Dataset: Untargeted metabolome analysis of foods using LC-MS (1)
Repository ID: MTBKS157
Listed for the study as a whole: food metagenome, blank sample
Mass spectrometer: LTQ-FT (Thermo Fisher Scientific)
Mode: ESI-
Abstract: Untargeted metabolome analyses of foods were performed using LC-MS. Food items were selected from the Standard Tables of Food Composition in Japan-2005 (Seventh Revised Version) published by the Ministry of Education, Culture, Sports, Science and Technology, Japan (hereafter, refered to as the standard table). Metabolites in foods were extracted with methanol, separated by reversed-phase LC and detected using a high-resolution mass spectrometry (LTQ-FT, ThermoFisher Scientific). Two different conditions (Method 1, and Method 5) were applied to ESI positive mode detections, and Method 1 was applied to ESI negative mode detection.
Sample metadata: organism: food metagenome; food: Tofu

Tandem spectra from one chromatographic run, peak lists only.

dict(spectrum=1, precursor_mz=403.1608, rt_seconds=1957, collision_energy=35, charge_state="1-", mz=[130.9438, 142.9027, 160.9445, 163.0540, 179.1509, 197.0135, 221.1435, 241.1370, 359.2635, 385.1742], intensity=[12, 10, 39, 23, 50, 13, 20, 25, 9, 100])

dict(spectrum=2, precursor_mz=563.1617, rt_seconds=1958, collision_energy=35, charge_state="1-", mz=[419.1994, 461.1666], intensity=[100, 6])

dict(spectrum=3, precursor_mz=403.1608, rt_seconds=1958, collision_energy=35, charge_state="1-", mz=[320.1332], intensity=[100])

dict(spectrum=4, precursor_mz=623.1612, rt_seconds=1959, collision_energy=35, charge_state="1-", mz=[415.2225, 416.1843], intensity=[100, 57])

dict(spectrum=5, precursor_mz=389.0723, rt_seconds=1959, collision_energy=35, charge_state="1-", mz=[128.9736, 147.0142, 172.8681, 190.9811, 192.0300, 209.0604, 371.0764, 372.1866], intensity=[4, 8, 6, 100, 26, 6, 18, 17])

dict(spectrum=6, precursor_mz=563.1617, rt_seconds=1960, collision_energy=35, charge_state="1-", mz=[419.2446, 461.0326], intensity=[100, 4])

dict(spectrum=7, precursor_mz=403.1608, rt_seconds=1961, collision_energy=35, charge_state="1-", mz=[320.1726], intensity=[100])

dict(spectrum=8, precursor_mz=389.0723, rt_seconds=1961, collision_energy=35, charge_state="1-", mz=[128.9099, 147.0511, 172.9881, 190.9802, 191.9510, 209.1141, 371.0648, 372.1055], intensity=[4, 9, 7, 100, 13, 7, 27, 11])

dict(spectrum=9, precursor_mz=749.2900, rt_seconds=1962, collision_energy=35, mz=[443.2269, 485.2316, 587.2770], intensity=[38, 8, 100])

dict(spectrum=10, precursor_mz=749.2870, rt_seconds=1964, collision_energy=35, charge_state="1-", mz=[443.3456, 485.3637, 587.2963], intensity=[36, 10, 100])

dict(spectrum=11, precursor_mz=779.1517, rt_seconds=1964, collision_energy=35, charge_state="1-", mz=[312.1423, 537.4152, 646.6600, 672.3420, 674.1230, 716.7147, 733.2521, 747.3477, 759.3196, 760.2114], intensity=[41, 77, 48, 37, 100, 74, 60, 52, 38, 83])

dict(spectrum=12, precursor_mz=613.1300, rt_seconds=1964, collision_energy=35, mz=[415.2069], intensity=[100])

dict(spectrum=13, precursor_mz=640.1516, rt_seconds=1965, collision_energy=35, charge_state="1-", mz=[514.2979, 518.3079, 524.3575, 593.9806, 596.6959, 609.5527, 618.3720, 621.6889, 622.5132, 631.5839], intensity=[25, 26, 23, 23, 100, 31, 97, 74, 53, 70])

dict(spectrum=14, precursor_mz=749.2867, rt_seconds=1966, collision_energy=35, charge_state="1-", mz=[443.2646, 485.3164, 587.2373, 629.2150], intensity=[32, 11, 100, 7])

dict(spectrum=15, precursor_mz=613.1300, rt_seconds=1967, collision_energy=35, mz=[415.2084], intensity=[100])

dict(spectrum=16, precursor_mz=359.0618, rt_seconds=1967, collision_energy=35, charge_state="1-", mz=[128.9794, 146.9210, 172.9182, 191.0093, 197.1257, 209.0781, 341.1431], intensity=[5, 7, 7, 100, 13, 4, 34])

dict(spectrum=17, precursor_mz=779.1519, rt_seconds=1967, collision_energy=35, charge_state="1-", mz=[389.1489, 573.5301, 630.7565, 732.5685, 743.2639, 747.7405, 748.3723, 760.3343, 761.1002, 770.6138], intensity=[100, 20, 57, 33, 43, 49, 70, 24, 89, 48])

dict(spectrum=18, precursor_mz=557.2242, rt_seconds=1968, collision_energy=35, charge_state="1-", mz=[377.2841, 395.2357, 437.2482, 467.2212, 497.2865], intensity=[7, 100, 16, 12, 48])

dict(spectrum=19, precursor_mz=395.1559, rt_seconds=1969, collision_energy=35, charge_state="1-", mz=[124.9493, 233.1684, 251.1238, 259.1515, 293.0364, 333.1491, 339.1959, 349.1757, 351.2460, 377.2835], intensity=[17, 24, 40, 8, 100, 25, 34, 10, 36, 14])

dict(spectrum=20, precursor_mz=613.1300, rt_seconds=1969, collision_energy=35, mz=[415.1690], intensity=[100])

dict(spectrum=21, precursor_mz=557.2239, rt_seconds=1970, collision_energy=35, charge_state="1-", mz=[377.3028, 395.3024, 437.3118, 467.3497, 497.3032], intensity=[9, 100, 16, 11, 42])

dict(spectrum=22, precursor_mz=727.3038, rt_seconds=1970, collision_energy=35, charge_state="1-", mz=[371.1315, 463.1897, 485.4320, 504.7534, 514.9996, 547.2040, 582.6269, 681.5074, 704.7227, 709.4328], intensity=[24, 14, 18, 16, 24, 18, 28, 18, 15, 100])

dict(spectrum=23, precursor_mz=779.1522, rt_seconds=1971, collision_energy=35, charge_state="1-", mz=[389.1526, 436.6913, 576.0310, 581.2093, 599.3171, 645.9367, 688.1685, 716.0251, 753.1895, 761.4932], intensity=[80, 77, 47, 49, 81, 56, 62, 43, 100, 76])

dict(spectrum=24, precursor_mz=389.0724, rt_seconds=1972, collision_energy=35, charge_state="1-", mz=[147.0111, 172.9415, 191.0587, 209.1430, 371.1122], intensity=[8, 7, 100, 6, 26])

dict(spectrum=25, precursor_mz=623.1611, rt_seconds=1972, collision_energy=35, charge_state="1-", mz=[415.1805], intensity=[100])

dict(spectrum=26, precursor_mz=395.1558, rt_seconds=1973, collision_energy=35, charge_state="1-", mz=[124.9694, 233.1088, 251.1590, 293.0437, 295.1701, 332.9302, 339.2704, 351.2770, 377.3126], intensity=[31, 24, 51, 100, 9, 24, 28, 51, 14])

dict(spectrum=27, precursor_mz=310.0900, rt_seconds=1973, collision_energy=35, mz=[128.9324, 292.1179], intensity=[22, 100])

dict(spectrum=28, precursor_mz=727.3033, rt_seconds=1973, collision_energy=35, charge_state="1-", mz=[251.9003, 565.1644, 624.2460, 681.4039, 682.5143, 691.1184, 697.4020, 708.1962, 709.4548, 710.5863], intensity=[12, 14, 19, 41, 11, 14, 10, 11, 100, 54])

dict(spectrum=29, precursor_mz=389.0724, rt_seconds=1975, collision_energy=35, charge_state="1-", mz=[146.9806, 173.0193, 190.9576, 209.0641, 371.1331], intensity=[8, 8, 100, 5, 26])

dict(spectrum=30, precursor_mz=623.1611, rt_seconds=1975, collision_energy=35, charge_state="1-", mz=[415.2488], intensity=[100])
